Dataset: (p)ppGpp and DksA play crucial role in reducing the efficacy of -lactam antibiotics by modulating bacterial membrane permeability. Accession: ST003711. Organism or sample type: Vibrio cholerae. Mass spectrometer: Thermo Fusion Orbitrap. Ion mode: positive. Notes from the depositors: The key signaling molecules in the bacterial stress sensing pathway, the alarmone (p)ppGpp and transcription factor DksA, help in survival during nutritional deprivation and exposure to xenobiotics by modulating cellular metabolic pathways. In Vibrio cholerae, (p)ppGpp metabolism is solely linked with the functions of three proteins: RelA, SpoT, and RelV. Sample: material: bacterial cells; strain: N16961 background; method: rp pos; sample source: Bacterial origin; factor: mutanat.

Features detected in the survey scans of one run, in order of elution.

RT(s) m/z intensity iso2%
22 148.9758 4.4e4 -
31 132.1496 1.9e5 -
33 119.0191 6.3e5 17
33 105.0035 5.5e5 18
33 84.9599 4.4e5 -
33 72.0810 4.1e5 -
33 89.1075 4.0e5 -
33 102.9704 3.6e5 -
33 86.9929 3.4e5 -
33 132.9983 2.8e5 -
33 101.0085 2.4e5 -
33 133.0347 1.8e5 -
33 116.9860 1.8e5 -
33 147.0139 1.5e5 -
33 285.1911 1.5e5 -
33 130.9652 1.2e5 -
33 151.0088 9.1e4 -
33 145.0346 5.7e4 -
33 134.9966 5.4e4 -
36 239.1983 1.5e6 -
36 297.2402 3.4e5 -
36 467.1022 2.4e5 19
36 283.2245 1.7e5 -
36 155.0680 1.5e5 -
36 136.0734 1.4e5 -
36 393.0834 1.4e5 -
36 309.2038 9.9e4 -
36 161.0938 8.1e4 -
36 255.1568 7.4e4 -
36 141.0889 6.1e4 -
38 216.9228 1.7e6 -
38 255.1722 1.2e5 -
38 313.2141 7.9e4 -
40 80.9480 9.2e5 -
40 142.9482 1.6e5 -
42 283.0190 1.5e5 -
42 238.0451 1.2e5 -
42 253.0084 9.9e4 -
42 195.0029 4.5e4 -
43 148.0605 9.7e6 -
43 130.0500 1.0e6 -
43 98.9844 4.3e5 -
43 216.0632 2.9e5 -
43 247.0577 2.9e5 -
43 102.0551 2.1e5 -
43 84.0445 1.9e5 -
43 203.0526 1.2e5 -
43 269.0397 1.1e5 -
43 315.0588 9.6e4 -
43 449.1163 9.4e4 -
43 90.0551 6.7e4 -
43 320.1452 5.8e4 -
43 147.0765 5.8e4 -
47 391.1824 3.7e5 -
47 292.1140 3.0e5 -
47 196.0948 1.8e5 -
47 369.1504 1.6e5 -
47 244.0792 1.6e5 -
47 173.0421 9.8e4 -
47 586.1955 6.2e4 -
47 413.1644 5.6e4 -
47 630.0709 5.5e4 -
47 257.0744 5.4e4 -
49 116.0708 1.3e6 -
49 235.0925 5.5e5 -
49 427.0953 3.6e5 -
49 217.0819 2.2e5 -
49 608.0889 2.1e5 -
49 204.0867 2.0e5 -
49 325.1129 1.7e5 -
49 161.0922 1.6e5 -
49 222.0972 1.6e5 -
49 360.1501 1.0e5 -
49 487.1659 7.7e4 -
49 560.0790 7.0e4 -
49 262.1034 6.9e4 -
49 70.0653 6.6e4 -
49 214.0513 6.2e4 -
49 268.0849 5.7e4 -
49 377.1303 5.5e4 -
50 365.1055 5.6e5 -
50 324.0592 2.4e5 -
50 306.1296 1.8e5 -
50 249.1081 1.3e5 -
50 131.1180 1.3e5 -
50 527.1583 1.2e5 -
50 667.2291 8.7e4 -
50 829.2820 7.0e4 -
50 276.1191 6.3e4 -
50 245.1132 6.3e4 -
50 381.0794 6.2e4 -
50 247.1289 5.7e4 -
50 649.2186 5.6e4 -
50 219.0975 5.6e4 -
50 339.0701 4.9e4 -
50 620.1000 4.8e4 -
50 484.2014 4.4e4 -
56 157.0108 3.4e5 -
56 218.9812 5.4e4 -
56 178.9927 4.8e4 -
59 189.0733 5.3e4 -
59 293.0084 4.4e4 -
63 79.0214 3.2e6 5
63 157.0352 2.1e5 9
63 277.1030 1.0e5 -
63 179.0171 6.6e4 -
65 101.0034 5.1e5 5
65 231.6134 3.2e5 -
65 462.2194 2.5e5 -
68 152.0568 1.8e6 -
68 118.0864 9.9e5 -
68 72.0810 2.4e5 -
68 484.1167 5.4e4 -
68 242.5620 5.2e4 -
70 325.0881 2.7e5 -
70 303.1062 2.3e5 -
72 174.0387 3.3e5 -
72 348.0704 2.3e5 -
72 396.1128 1.0e5 -
72 148.0969 6.7e4 -
72 190.0126 6.0e4 -
73 113.0347 9.1e5 1
73 364.0654 6.4e4 -
75 245.0632 1.9e5 -
75 249.1081 8.8e4 -
75 231.0976 4.5e4 -
79 308.0912 5.0e5 4
82 124.0394 5.1e6 -
84 150.0585 6.1e5 -
84 133.0319 8.1e4 -
84 123.0554 6.4e4 -
86 139.0503 9.9e4 -
88 171.0264 6.0e4 -
93 245.0632 7.7e4 -
95 215.0162 1.4e5 -
100 273.0845 6.9e5 -
100 175.0017 4.7e4 -
102 137.0459 4.1e6 -
102 295.0664 5.3e5 -
102 159.0278 3.0e5 -
102 138.0429 5.6e4 -
111 130.0499 9.7e4 -
116 245.1132 7.5e4 -
116 148.9758 4.5e4 -
118 121.0649 8.7e4 -
120 248.0319 1.1e5 -
123 95.0857 4.5e4 -
128 259.1037 5.5e4 -
132 223.0637 2.1e5 -
134 206.0482 1.8e5 5
137 102.9704 8.2e4 -
146 113.0347 3.7e5 3
146 489.1466 7.4e4 -
146 329.0293 6.5e4 -
148 245.0769 4.3e5 -
148 267.0589 4.0e5 -
148 511.1285 8.6e4 -
155 148.9758 4.9e4 -
160 136.0758 4.7e4 -
162 182.0814 8.1e5 1
162 165.0547 9.9e4 -
166 132.1021 1.1e6 -
166 86.0966 2.4e5 -
171 176.0376 7.4e4 -
174 221.1537 4.4e5 -
174 372.1000 2.3e5 -
174 373.0982 1.8e5 -
174 73.0650 9.6e4 -
176 371.1015 1.1e6 -
176 297.0825 1.1e5 -
182 132.1020 2.5e6 -
182 86.0966 4.1e5 -
189 307.0833 4.4e5 -
189 613.1595 7.6e4 -
194 462.1467 5.3e4 -
198 127.0503 4.9e4 -
199 81.0700 1.8e5 -
199 234.2428 5.8e4 -
199 148.9758 5.5e4 -
203 169.0472 5.1e4 -
206 152.0568 3.5e5 -
206 284.0990 3.5e5 -
206 447.1166 1.8e5 -
208 153.1275 4.9e5 -
210 445.1203 8.8e5 -
217 239.1982 4.1e5 -
219 446.1191 2.5e5 -
221 268.1041 5.6e5 -
221 314.0918 9.2e4 -
222 137.1327 6.2e5 -
224 169.0472 1.8e5 -
224 380.1123 8.9e4 -
224 129.0547 7.3e4 -
229 261.1445 1.2e5 -
229 194.1176 1.1e5 -
229 526.6412 5.3e4 -
233 537.1693 5.2e6 4
233 552.1802 4.6e6 3
233 430.1570 6.4e4 -
233 153.0538 4.8e4 -
235 284.0991 1.6e7 1
235 137.0459 6.4e6 -
235 269.0882 6.4e6 1
235 152.0568 2.6e6 -
235 567.1907 8.3e5 -
235 285.0961 2.5e5 -
235 270.0855 9.1e4 -
236 247.1289 3.5e5 -
236 574.1616 9.9e4 -
238 291.0700 4.5e5 -
238 306.0809 1.4e5 -
240 261.1444 5.1e4 -
240 323.0986 4.9e4 -
242 375.1147 3.3e5 -
242 880.1896 9.3e4 9
242 666.2828 7.2e4 -
244 268.1041 3.1e5 -
244 290.0860 7.1e4 -
245 137.0459 4.6e5 -
245 275.0751 2.3e5 -
245 253.0931 6.9e4 -
249 664.2308 4.8e4 -
252 263.0697 5.9e5 -
252 290.1711 7.7e4 -
254 356.1202 8.4e4 -
258 285.0830 3.9e5 -
258 217.1547 1.1e5 -
258 590.6705 7.0e4 -
260 404.6823 1.6e5 -
260 808.3571 1.3e5 -
260 244.1115 5.3e4 -
260 345.2133 4.9e4 -
260 395.6770 4.7e4 -
261 597.6783 9.0e5 -
261 608.6694 2.7e5 -
261 619.6606 8.8e4 -
261 616.6517 6.6e4 -
261 624.1337 5.6e4 -
261 609.6574 5.5e4 -
263 573.1906 2.7e6 -
263 276.1080 2.5e6 1
263 314.0637 8.3e4 -
263 186.0761 6.7e4 -
265 298.0899 1.3e6 -
265 318.1660 1.2e5 -
265 737.3201 9.4e4 -
265 437.1767 8.3e4 -
265 360.0602 6.8e4 -
265 321.1657 6.7e4 -
268 374.6304 6.9e4 -
270 384.7345 6.4e4 -
272 166.0863 5.1e6 -
272 120.0810 7.7e5 -
272 479.1873 1.0e5 -
272 188.0682 6.8e4 -
272 381.6382 5.6e4 -
274 298.1146 1.9e5 -
275 808.3570 3.6e5 -
275 404.6823 2.0e5 -
275 288.1918 1.6e5 -
275 367.6408 5.5e4 -
275 830.3393 4.8e4 -
277 525.1829 3.8e5 -
277 547.1648 9.5e4 -
277 318.2024 7.1e4 -
277 463.2400 6.0e4 -
283 219.1340 1.2e5 -
283 417.2345 6.4e4 -
284 648.2724 1.3e5 -
286 233.1496 6.4e4 -
288 261.1445 2.0e5 -
291 255.0588 2.4e5 -
291 260.1605 1.1e5 -
291 233.0769 9.0e4 -
291 196.0968 8.4e4 -
291 474.1177 5.7e4 -
291 250.1034 4.6e4 -
291 215.0663 4.4e4 -
293 302.1963 3.3e5 -
295 220.1180 1.6e5 -
295 229.1548 7.2e4 -
295 346.1975 6.9e4 -
297 209.0422 5.8e5 -
297 169.0497 3.4e5 -
297 497.1161 5.6e4 -
299 189.1234 6.9e4 -
300 233.1496 3.0e5 -
300 243.1829 1.1e5 -
302 318.1660 5.5e4 -
304 261.1445 9.1e4 -
304 332.1817 6.5e4 -
304 300.1919 4.7e4 -
306 326.1097 3.0e6 -
306 348.0915 3.9e5 -
306 152.0567 1.2e5 -
306 360.2130 7.2e4 -
306 327.1068 5.3e4 -
306 364.0654 4.5e4 -
309 401.7372 4.7e4 -
311 311.0987 7.4e5 -
311 333.0806 2.5e5 -
311 231.1703 1.6e5 -
311 720.3129 1.2e5 -
311 534.2771 9.1e4 -
311 137.0458 6.8e4 -
314 332.2180 6.1e4 -
316 229.1547 2.8e5 -
316 730.2428 9.6e4 -
316 365.6251 6.1e4 -
318 302.2075 1.3e5 -
322 163.9767 1.2e5 -
329 298.0971 1.6e6 5
329 293.1910 6.2e4 -
331 205.0973 5.3e5 -
331 188.0706 1.8e5 -
331 231.1703 1.3e5 -
331 549.0782 9.2e4 -
331 728.2272 8.2e4 -
334 922.3886 4.5e4 -
336 296.1356 1.8e6 -
336 820.8492 8.2e4 -
343 149.0026 1.4e5 -
343 396.5441 6.3e4 -
343 162.9914 4.4e4 -
348 417.2345 4.6e4 -
350 371.2166 1.5e5 -
350 300.1918 4.7e4 -
350 371.5514 4.6e4 -
352 231.1704 4.8e5 -
352 314.2075 5.8e4 -
352 263.1390 4.8e4 -
354 350.6198 4.6e4 -
363 786.1645 1.0e5 -
364 316.2231 1.4e5 -
364 185.0808 8.0e4 -
364 207.0628 5.5e4 -
366 346.1973 1.5e5 -
366 125.0390 5.9e4 -
375 316.2232 5.9e4 -
382 429.2344 4.4e4 -
387 450.2166 4.5e4 -
396 457.1121 2.2e5 -
396 479.0941 4.5e4 -
398 334.1762 4.6e4 -
405 245.1861 6.2e5 -
405 541.2800 7.2e4 -
410 392.2181 8.8e4 -
414 346.1974 5.2e4 -
419 238.0994 5.4e4 -
419 388.2542 4.8e4 -
423 245.1860 4.8e4 -
423 162.9914 4.8e4 -
430 332.2181 1.0e5 -
430 428.7607 4.9e4 -
432 360.2130 1.5e5 -
433 443.7660 1.3e5 -
435 432.2805 5.7e4 -
435 437.2359 4.4e4 -
437 162.9914 4.4e4 -
439 374.2286 6.8e4 -
446 330.2388 8.2e4 -
448 239.0890 1.8e5 -
448 217.1071 9.1e4 -
451 162.9914 4.4e4 -
453 241.0683 1.9e5 -
453 236.1129 7.8e4 -
453 159.0653 5.9e4 -
457 342.2388 5.0e4 -
458 520.3329 4.8e4 -
460 87.0806 1.2e5 -
460 182.1903 6.7e4 -
464 344.2544 5.6e4 -
465 360.2129 7.2e4 -
469 111.0806 1.6e5 -
471 116.9860 3.2e5 -
471 199.0941 1.4e5 -
472 344.2545 7.3e4 -
474 175.0358 5.5e4 -
474 197.0178 4.6e4 -
483 347.2041 5.5e4 -
485 487.2188 3.0e5 -
487 321.1309 4.2e5 -
487 299.1490 9.2e4 -
488 218.2116 1.1e6 -
488 167.1043 4.5e4 -
490 242.2842 1.4e5 -
492 142.1227 6.9e4 -
494 262.2377 1.9e5 -
496 185.1149 1.2e6 -
496 163.1330 4.8e5 -
496 304.2483 1.2e5 4
496 107.0704 7.3e4 -
496 89.0598 5.2e4 -
497 223.1304 1.1e5 -
499 223.0940 4.7e4 -
501 211.0941 1.5e5 -
504 103.0755 9.5e4 -
506 217.0471 1.1e5 -
506 306.2639 8.8e4 -
506 163.0390 5.3e4 -
